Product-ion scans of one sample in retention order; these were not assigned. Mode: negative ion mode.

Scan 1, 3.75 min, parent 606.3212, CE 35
[100.933,1.000], [104.972,0.793], [115.920,0.808], [136.856,0.721], [146.000,0.733], [300.773,0.716], [461.732,0.891]

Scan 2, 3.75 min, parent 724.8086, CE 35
[379.312,0.693], [384.876,1.000], [449.123,0.604], [452.864,0.976], [624.673,0.579]

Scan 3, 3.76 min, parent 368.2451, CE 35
[89.916,0.122], [156.997,0.144], [181.034,0.188], [183.049,0.217], [199.044,0.137], [224.076,0.736], [254.050,0.124], [266.014,0.150]
[268.066,0.198], [296.097,0.504], [297.826,0.122], [324.092,1.000], [350.337,0.153]

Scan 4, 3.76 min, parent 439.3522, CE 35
[84.103,0.871], [134.130,0.897], [141.924,0.802], [162.104,0.897], [193.196,0.948], [261.110,0.830], [280.023,0.805], [433.345,1.000]

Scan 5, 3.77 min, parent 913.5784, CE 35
[104.860,0.157], [135.948,0.156], [155.976,0.161], [165.008,0.183], [173.083,0.228], [179.988,0.167], [239.880,0.207], [257.152,0.204]
[259.937,0.182], [289.876,0.173], [340.084,0.189], [505.014,0.271], [913.580,1.000]

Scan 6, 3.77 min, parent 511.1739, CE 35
[102.956,0.357], [112.985,0.325], [113.012,0.164], [238.931,0.285], [259.021,0.182], [306.856,0.210], [315.061,0.441], [323.669,0.161]
[333.072,1.000], [465.168,0.819], [489.749,0.166], [496.830,0.164]

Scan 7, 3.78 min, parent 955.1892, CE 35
[104.943,0.481], [113.048,0.515], [153.916,0.651], [258.089,0.841], [259.743,0.785], [305.852,0.919], [347.203,0.823], [353.386,0.735]
[466.561,0.735], [613.048,1.000], [682.950,0.879]

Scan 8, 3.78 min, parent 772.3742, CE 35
[100.933,0.600], [115.920,0.439], [147.828,0.275], [158.974,0.685], [170.926,0.298], [238.821,0.318], [263.830,0.345], [309.890,0.314]
[430.119,0.328], [462.284,0.543], [573.825,0.405], [594.381,1.000], [606.720,0.375]

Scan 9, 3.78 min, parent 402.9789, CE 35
[95.928,0.358], [118.090,0.331], [148.065,0.361], [207.199,0.455], [234.892,0.347], [277.192,0.349], [354.978,1.000], [366.852,0.381]
[402.979,0.773]

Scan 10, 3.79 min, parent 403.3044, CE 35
[223.023,0.313], [235.787,0.398], [342.915,0.337], [354.978,1.000], [357.222,0.331]

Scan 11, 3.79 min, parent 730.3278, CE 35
[84.907,0.241], [100.934,0.340], [104.917,0.236], [115.921,0.336], [158.975,0.467], [231.273,0.197], [457.231,0.239], [462.288,0.729]
[476.824,0.196], [552.338,0.823], [594.386,0.442], [603.600,0.263], [646.883,0.220], [684.435,1.000]

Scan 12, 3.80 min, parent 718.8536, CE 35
[97.959,0.529], [151.108,0.596], [174.956,1.000], [212.136,0.582], [242.132,0.619], [242.943,0.998], [324.246,0.645], [559.378,0.756]

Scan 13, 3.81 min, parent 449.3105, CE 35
[106.923,0.547], [149.035,0.556], [150.161,0.698], [159.065,0.691], [176.934,0.680], [313.933,0.646], [407.352,1.000]

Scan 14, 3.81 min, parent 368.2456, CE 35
[68.890,0.174], [82.984,0.139], [156.998,0.150], [181.034,0.203], [183.050,0.168], [199.044,0.301], [224.076,0.551], [251.997,0.146]
[268.066,0.183], [282.074,0.162], [294.882,0.128], [296.097,0.509], [324.091,1.000], [331.963,0.139]

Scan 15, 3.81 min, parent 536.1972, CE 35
[214.864,0.225], [217.881,0.207], [225.998,0.491], [228.849,0.229], [259.224,0.291], [300.331,0.237], [358.095,1.000], [392.240,0.261]
[401.109,0.246]

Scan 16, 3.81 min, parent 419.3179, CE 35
[68.963,0.297], [79.990,0.237], [80.890,0.239], [89.024,1.000], [95.114,0.258], [148.956,0.516], [155.144,0.243], [162.201,0.221]
[183.846,0.227], [375.273,0.427]

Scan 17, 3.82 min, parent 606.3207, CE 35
[84.084,0.625], [100.933,0.736], [129.975,0.850], [138.854,0.561], [158.975,1.000], [165.977,0.617], [206.816,0.599], [468.140,0.657]
[546.314,0.748], [582.902,0.680], [594.326,0.698]

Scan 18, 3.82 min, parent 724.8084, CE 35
[104.995,0.438], [140.962,0.462], [173.139,0.570], [173.900,0.458], [184.084,0.465], [194.838,0.466], [290.046,0.439], [311.356,0.453]
[357.704,0.457], [384.876,1.000], [399.277,0.572], [452.863,0.845], [468.923,0.500], [607.104,0.518]

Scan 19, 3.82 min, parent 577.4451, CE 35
[111.859,0.258], [219.174,1.000], [250.303,0.217], [310.201,0.194], [502.723,0.232], [533.455,0.552]

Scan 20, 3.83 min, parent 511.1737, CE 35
[80.979,0.166], [102.956,0.415], [134.075,0.164], [229.166,0.200], [238.931,0.235], [260.881,0.286], [306.918,0.212], [315.060,0.261]
[333.072,1.000], [465.168,0.810], [500.199,0.206]

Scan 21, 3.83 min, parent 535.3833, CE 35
[82.936,0.462], [89.024,1.000], [104.996,0.462], [157.028,0.435], [158.975,0.519], [172.136,0.384], [212.750,0.435], [308.714,0.519]
[362.788,0.535]

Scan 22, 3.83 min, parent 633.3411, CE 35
[87.093,0.914], [147.943,0.843], [173.151,0.811], [216.774,1.000], [252.087,0.905], [286.935,0.992], [467.436,0.994]

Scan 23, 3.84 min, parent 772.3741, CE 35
[100.933,0.486], [115.920,0.312], [158.975,1.000], [172.004,0.298], [249.793,0.301], [272.230,0.347], [290.817,0.321], [299.096,0.318]
[312.777,0.325], [388.270,0.318], [462.281,0.438], [472.839,0.315], [594.381,0.880], [726.478,0.585]

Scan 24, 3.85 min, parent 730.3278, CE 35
[85.047,0.218], [100.934,0.520], [137.890,0.224], [155.204,0.220], [158.975,0.443], [273.310,0.241], [302.266,0.236], [345.976,0.248]
[431.868,0.247], [462.288,0.893], [552.336,0.593], [594.385,0.323], [661.617,0.304], [684.436,1.000]

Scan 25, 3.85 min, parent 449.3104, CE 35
[90.998,0.561], [105.975,0.453], [178.897,0.507], [211.222,0.458], [316.357,0.552], [341.304,0.618], [349.300,0.558], [407.352,1.000]

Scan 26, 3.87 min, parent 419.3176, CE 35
[82.074,0.203], [89.024,1.000], [114.879,0.215], [116.095,0.230], [130.043,0.244], [148.956,0.550], [193.838,0.216], [338.331,0.236]
[357.282,0.282], [375.272,0.381]

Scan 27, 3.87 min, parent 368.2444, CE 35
[65.994,0.120], [107.081,0.124], [187.830,0.104], [199.045,0.439], [212.077,0.107], [224.076,0.561], [227.144,0.126], [251.998,0.128]
[266.014,0.126], [289.845,0.135], [296.097,0.511], [318.269,0.118], [324.092,1.000]

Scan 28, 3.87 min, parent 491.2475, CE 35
[100.933,1.000], [115.920,0.576], [158.975,0.634], [225.760,0.109], [331.266,0.305], [354.851,0.122], [361.248,0.135], [437.002,0.112]
[445.351,0.236], [491.248,0.154]

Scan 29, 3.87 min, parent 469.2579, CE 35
[82.065,0.486], [112.985,0.929], [231.795,0.459], [258.102,0.478], [333.072,0.802], [341.415,0.428], [350.657,0.486], [380.666,0.504]
[393.937,0.525], [423.121,1.000]

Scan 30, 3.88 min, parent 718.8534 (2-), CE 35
[147.292,0.183], [147.302,0.225], [147.311,0.618], [147.320,0.220], [147.330,0.188], [173.407,1.000], [174.955,0.224], [232.372,0.157]
[242.942,0.320], [277.641,0.162], [310.869,0.200], [337.495,0.158], [446.842,0.153], [592.089,0.168]

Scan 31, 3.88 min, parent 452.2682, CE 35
[90.876,0.732], [103.977,0.703], [111.138,0.952], [124.083,1.000], [307.089,0.866]

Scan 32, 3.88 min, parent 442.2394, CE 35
[73.007,0.856], [101.986,0.811], [107.905,0.917], [434.340,1.000]

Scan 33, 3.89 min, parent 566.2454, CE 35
[100.933,1.000], [115.920,0.652], [158.975,0.943], [381.839,0.126], [440.471,0.109], [452.386,0.122]

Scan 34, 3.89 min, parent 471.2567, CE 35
[139.006,1.000], [144.094,0.667], [166.819,0.679], [175.171,0.717]

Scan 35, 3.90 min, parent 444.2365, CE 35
[91.923,0.841], [166.068,0.963], [203.955,0.834], [258.311,0.856], [351.744,1.000]

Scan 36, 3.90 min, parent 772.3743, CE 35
[100.933,0.432], [115.920,0.289], [137.116,0.189], [158.974,0.658], [169.080,0.219], [171.131,0.193], [180.873,0.201], [189.224,0.222]
[275.772,0.251], [282.230,0.233], [361.106,0.284], [462.284,0.610], [594.381,1.000], [726.478,0.529]

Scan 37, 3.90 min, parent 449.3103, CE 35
[87.990,0.841], [108.908,0.798], [114.148,0.710], [246.883,1.000]

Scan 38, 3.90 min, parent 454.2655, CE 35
[81.879,0.711], [103.090,0.803], [109.045,0.763], [112.985,0.961], [149.092,0.798], [171.159,0.918], [190.187,0.793], [338.351,0.878]
[345.182,0.904], [385.298,1.000]

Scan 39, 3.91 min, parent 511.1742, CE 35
[92.950,0.154], [102.956,0.372], [112.985,0.214], [176.876,0.160], [225.999,0.163], [238.870,0.198], [238.931,0.184], [255.005,0.166]
[306.919,0.208], [333.072,0.938], [365.821,0.162], [465.168,1.000]

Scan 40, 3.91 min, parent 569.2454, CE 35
[100.933,0.535], [115.920,0.249], [147.142,0.119], [158.975,0.432], [159.975,0.123], [203.801,0.129], [222.759,0.126], [247.112,0.131]
[251.851,0.141], [282.724,0.111], [342.102,0.135], [358.950,0.118], [391.232,1.000], [523.329,0.417]

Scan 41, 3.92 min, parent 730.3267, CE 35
[100.934,0.583], [104.990,0.322], [110.089,0.213], [158.976,0.370], [215.079,0.198], [322.958,0.249], [345.206,0.262], [462.287,1.000]
[552.338,0.760], [582.721,0.244], [594.386,0.668], [684.435,0.742]

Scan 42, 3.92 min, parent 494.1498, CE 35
[134.000,0.496], [241.285,0.601], [316.049,0.721], [358.095,0.523], [394.902,0.538], [444.060,0.519], [448.145,1.000]

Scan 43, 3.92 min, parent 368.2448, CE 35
[81.913,0.158], [149.018,0.156], [156.998,0.163], [179.019,0.228], [181.034,0.194], [183.050,0.248], [199.045,0.371], [220.892,0.153]
[224.076,0.779], [244.971,0.160], [251.998,0.256], [268.067,0.203], [296.097,0.715], [324.092,1.000]

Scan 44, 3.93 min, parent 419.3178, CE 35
[77.968,0.230], [85.865,0.250], [89.024,1.000], [148.956,0.466], [156.868,0.232], [357.281,0.417]

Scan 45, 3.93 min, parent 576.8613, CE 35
[77.014,0.479], [104.992,0.452], [174.955,1.000], [268.117,0.473], [304.913,0.992], [344.928,0.544], [358.776,0.508], [413.492,0.496]

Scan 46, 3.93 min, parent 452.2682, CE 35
[67.083,0.914], [82.903,0.987], [107.060,1.000], [178.896,0.965], [371.976,0.899], [400.754,0.876]

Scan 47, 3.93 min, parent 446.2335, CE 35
[68.995,0.438], [112.985,1.000], [156.172,0.346], [217.886,0.412], [276.193,0.417]

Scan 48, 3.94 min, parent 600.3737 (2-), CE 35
[147.295,0.208], [147.304,0.313], [147.314,0.620], [147.323,0.301], [147.333,0.195], [147.351,0.174], [173.400,0.230], [173.409,1.000]
[237.979,0.177], [244.773,0.165], [308.340,0.169], [380.657,0.197], [554.371,0.299], [650.327,0.168]

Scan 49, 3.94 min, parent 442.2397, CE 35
[76.029,0.809], [87.094,0.833], [90.985,0.846], [95.083,0.998], [301.767,0.839], [370.938,1.000]

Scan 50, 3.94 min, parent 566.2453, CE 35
[85.101,0.057], [100.933,0.921], [115.920,0.587], [158.975,1.000], [248.846,0.064], [261.757,0.057], [339.842,0.064], [403.105,0.063]
[418.501,0.061], [473.055,0.065], [483.370,0.069]

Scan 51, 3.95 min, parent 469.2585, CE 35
[112.985,1.000], [152.141,0.418], [178.985,0.438], [245.069,0.441], [333.071,0.763], [423.123,0.798], [436.865,0.435], [458.558,0.416]

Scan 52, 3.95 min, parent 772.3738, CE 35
[100.933,0.620], [104.963,0.344], [115.920,0.750], [158.975,0.981], [171.038,0.363], [205.759,0.337], [259.197,0.459], [261.926,0.451]
[281.774,0.468], [462.286,0.942], [472.690,0.445], [486.515,0.449], [594.382,1.000], [726.476,0.599]

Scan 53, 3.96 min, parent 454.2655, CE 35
[95.017,0.750], [117.054,0.747], [325.087,0.694], [326.952,0.811], [378.061,1.000]

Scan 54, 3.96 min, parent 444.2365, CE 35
[68.088,0.874], [82.916,0.841], [123.079,0.879], [139.990,0.855], [257.228,0.861], [365.116,1.000]

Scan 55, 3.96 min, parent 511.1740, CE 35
[81.884,0.251], [102.956,0.751], [104.998,0.220], [225.999,0.302], [227.814,0.264], [228.014,0.275], [238.930,0.555], [306.858,0.298]
[315.060,0.415], [333.072,1.000], [396.855,0.249], [465.169,0.779]

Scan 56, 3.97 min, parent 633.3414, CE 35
[77.951,1.000], [85.079,0.939], [126.125,0.960], [155.931,0.829], [285.940,0.958], [326.260,0.849]

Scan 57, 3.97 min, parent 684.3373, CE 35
[80.116,0.550], [90.913,0.595], [112.985,1.000], [315.014,0.546], [506.320,0.729], [638.415,0.882]

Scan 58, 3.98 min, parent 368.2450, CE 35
[86.068,0.188], [199.045,0.330], [224.075,0.746], [233.162,0.191], [266.765,0.215], [268.065,0.385], [296.097,0.686], [324.092,1.000]

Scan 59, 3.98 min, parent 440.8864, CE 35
[96.101,0.236], [104.993,0.206], [112.917,0.284], [146.961,0.293], [174.955,1.000], [298.695,0.215], [304.912,0.405]

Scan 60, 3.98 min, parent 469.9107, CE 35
[85.056,0.373], [105.014,0.417], [129.975,1.000], [424.125,0.417]

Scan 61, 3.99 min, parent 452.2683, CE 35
[68.883,0.559], [82.016,0.688], [104.984,1.000], [114.866,0.550], [116.113,0.619], [128.875,0.613], [152.861,0.637], [158.159,0.658]
[187.024,0.610], [212.898,0.663], [237.149,0.651]

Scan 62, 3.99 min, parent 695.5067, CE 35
[104.940,1.000], [121.044,0.856], [167.019,0.777], [171.161,0.775], [237.925,0.902], [303.286,0.869]

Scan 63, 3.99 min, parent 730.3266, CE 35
[104.887,0.374], [104.938,0.290], [139.115,0.279], [290.789,0.276], [297.705,0.306], [363.711,0.304], [462.288,1.000], [470.206,0.291]
[551.956,0.286], [552.338,0.472], [594.294,0.303], [594.382,0.458], [668.074,0.350], [684.437,0.929]

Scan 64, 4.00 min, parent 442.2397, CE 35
[112.023,0.742], [147.146,0.925], [260.744,0.691], [277.806,0.820], [410.889,1.000]

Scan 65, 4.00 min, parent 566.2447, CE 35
[100.933,0.940], [113.885,0.215], [115.920,0.284], [158.975,1.000], [168.054,0.259], [187.946,0.194], [401.736,0.196], [518.409,0.189]

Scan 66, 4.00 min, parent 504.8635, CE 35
[85.066,0.484], [103.993,0.597], [172.810,0.593], [174.955,1.000], [294.694,0.630], [328.241,0.553]

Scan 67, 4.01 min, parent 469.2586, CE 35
[112.985,1.000], [131.023,0.495], [289.234,0.552], [333.071,0.972], [371.033,0.544]

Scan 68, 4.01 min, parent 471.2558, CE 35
[93.979,0.679], [104.959,0.900], [139.006,1.000], [218.957,0.842], [444.654,0.683], [450.287,0.696]

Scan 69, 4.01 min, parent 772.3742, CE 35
[90.986,0.192], [100.933,0.530], [107.038,0.319], [115.920,0.440], [158.974,0.749], [273.162,0.363], [442.446,0.436], [462.284,0.572]
[481.724,0.381], [594.381,1.000], [703.724,0.424], [728.585,0.506]

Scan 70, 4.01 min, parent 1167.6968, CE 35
[119.000,0.208], [128.007,0.175], [219.269,0.267], [261.271,0.247], [281.230,0.274], [357.731,0.265], [419.219,0.231], [460.286,0.282]
[698.101,0.279], [912.429,0.269], [946.941,0.294], [947.050,0.296], [1031.041,0.270], [1167.695,1.000]

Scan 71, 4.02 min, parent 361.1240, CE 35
[61.988,1.000], [134.856,0.056], [175.034,0.063], [226.041,0.070]

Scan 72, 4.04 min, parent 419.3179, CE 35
[66.066,0.275], [67.045,0.228], [69.060,0.294], [89.024,1.000], [105.087,0.256], [148.956,0.765], [202.768,0.260], [212.186,0.290]
[227.992,0.255], [277.235,0.268], [309.273,0.258], [357.282,0.560], [375.272,0.331]

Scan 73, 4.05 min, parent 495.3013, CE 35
[84.907,0.127], [104.961,0.127], [185.015,0.126], [280.800,0.169], [459.325,1.000]

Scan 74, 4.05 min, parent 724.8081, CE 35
[104.920,0.444], [108.007,0.450], [112.985,0.484], [123.041,0.494], [196.231,0.521], [224.145,0.432], [248.900,1.000], [279.004,0.418]
[316.887,0.927], [328.365,0.494], [384.875,0.598], [495.373,0.573], [521.327,0.541]

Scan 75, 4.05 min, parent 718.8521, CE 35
[92.983,0.591], [104.864,0.853], [148.174,0.657], [150.820,0.596], [168.041,0.628], [174.956,1.000], [209.831,0.601], [269.878,0.802]
[274.769,0.610], [378.919,0.675], [550.645,0.745]

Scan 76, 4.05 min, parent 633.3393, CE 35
[196.913,0.827], [201.100,0.860], [316.370,0.895], [473.322,1.000], [532.371,0.994], [591.904,0.939]

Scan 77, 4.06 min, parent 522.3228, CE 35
[104.926,0.964], [112.985,0.993], [113.043,1.000], [219.074,0.891], [240.139,0.822]

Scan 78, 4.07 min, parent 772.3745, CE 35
[87.972,0.157], [99.956,0.174], [100.933,0.411], [143.043,0.289], [148.852,0.248], [152.877,0.264], [158.975,0.611], [168.062,0.260]
[218.849,0.380], [462.284,0.856], [594.381,1.000], [611.556,0.354], [726.480,0.733], [750.992,0.414]

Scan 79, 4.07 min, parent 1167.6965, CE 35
[109.041,0.125], [146.872,0.192], [156.084,0.164], [175.926,0.169], [258.205,0.211], [316.925,0.188], [325.935,0.193], [464.462,0.206]
[475.521,0.204], [477.668,0.200], [628.226,0.212], [721.630,0.225], [1167.696,1.000]

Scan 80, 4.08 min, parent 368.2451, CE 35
[81.083,0.152], [89.068,0.124], [126.012,0.114], [156.802,0.113], [182.174,0.115], [199.044,0.219], [209.836,0.122], [224.076,0.489]
[241.844,0.129], [268.065,0.156], [296.097,0.377], [324.092,1.000], [350.025,0.134]

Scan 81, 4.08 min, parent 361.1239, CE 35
[61.988,1.000], [70.890,0.067], [139.851,0.061], [236.924,0.077]

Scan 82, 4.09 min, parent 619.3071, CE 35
[100.933,1.000], [104.975,0.294], [115.920,0.496], [142.040,0.256], [158.975,0.812], [239.927,0.276], [271.819,0.303], [278.913,0.471]
[408.813,0.274]

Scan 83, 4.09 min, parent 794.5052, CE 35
[104.978,0.050], [116.140,0.051], [125.103,0.048], [174.083,0.074], [198.942,0.063], [287.876,0.090], [334.202,0.076], [402.088,0.073]
[633.518,0.076], [794.506,1.000]

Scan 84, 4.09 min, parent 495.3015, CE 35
[80.213,0.075], [98.640,0.077], [99.274,0.085], [101.538,0.076], [104.967,0.083], [112.667,0.077], [115.055,0.079], [173.407,1.000]
[182.487,0.091], [459.325,0.690]

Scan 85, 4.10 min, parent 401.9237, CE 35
[129.975,1.000], [167.195,0.385], [170.057,0.446], [203.023,0.441], [218.985,0.429], [218.997,0.413], [279.820,0.475]

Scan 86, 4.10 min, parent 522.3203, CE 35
[75.103,0.781], [77.076,0.949], [86.961,0.767], [126.034,0.718], [214.807,0.853], [288.799,0.904], [451.807,1.000], [463.535,0.828]

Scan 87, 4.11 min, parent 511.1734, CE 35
[77.915,0.200], [99.886,0.227], [102.956,0.563], [167.869,0.246], [200.154,0.230], [207.871,0.278], [238.870,0.278], [315.061,0.362]
[333.072,1.000], [374.846,0.271], [399.265,0.232], [407.919,0.225], [437.016,0.204], [465.170,0.752]

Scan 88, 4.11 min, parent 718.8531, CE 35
[117.927,0.458], [129.909,0.607], [167.861,0.464], [174.956,1.000], [378.920,0.495], [434.072,0.572], [469.813,0.462], [499.905,0.574]
[672.355,0.616]

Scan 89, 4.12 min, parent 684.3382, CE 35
[101.904,0.425], [103.142,0.428], [112.985,0.896], [189.872,0.404], [316.248,0.455], [419.210,0.434], [462.377,0.449], [506.319,1.000]

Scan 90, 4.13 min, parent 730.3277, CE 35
[115.921,0.456], [158.975,0.376], [170.847,0.262], [357.894,0.288], [383.863,0.259], [462.288,0.928], [552.339,1.000], [583.432,0.319]
[594.383,0.655], [684.435,0.826]

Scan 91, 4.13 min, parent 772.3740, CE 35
[100.933,0.559], [109.101,0.330], [115.920,0.416], [158.975,0.650], [245.094,0.485], [357.261,0.528], [462.284,1.000], [571.274,0.539]
[594.383,0.935], [726.479,0.783]

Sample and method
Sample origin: Homo sapiens
Mass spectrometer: Obitrap ID-X Tribrid
Sample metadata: clinical group: deceased body donor; method: HILIC, negative ESI, metabolomics; material: tibial bone; time: 2-10 days (fresh, pre-placement); decomposition stage: Fresh
Study: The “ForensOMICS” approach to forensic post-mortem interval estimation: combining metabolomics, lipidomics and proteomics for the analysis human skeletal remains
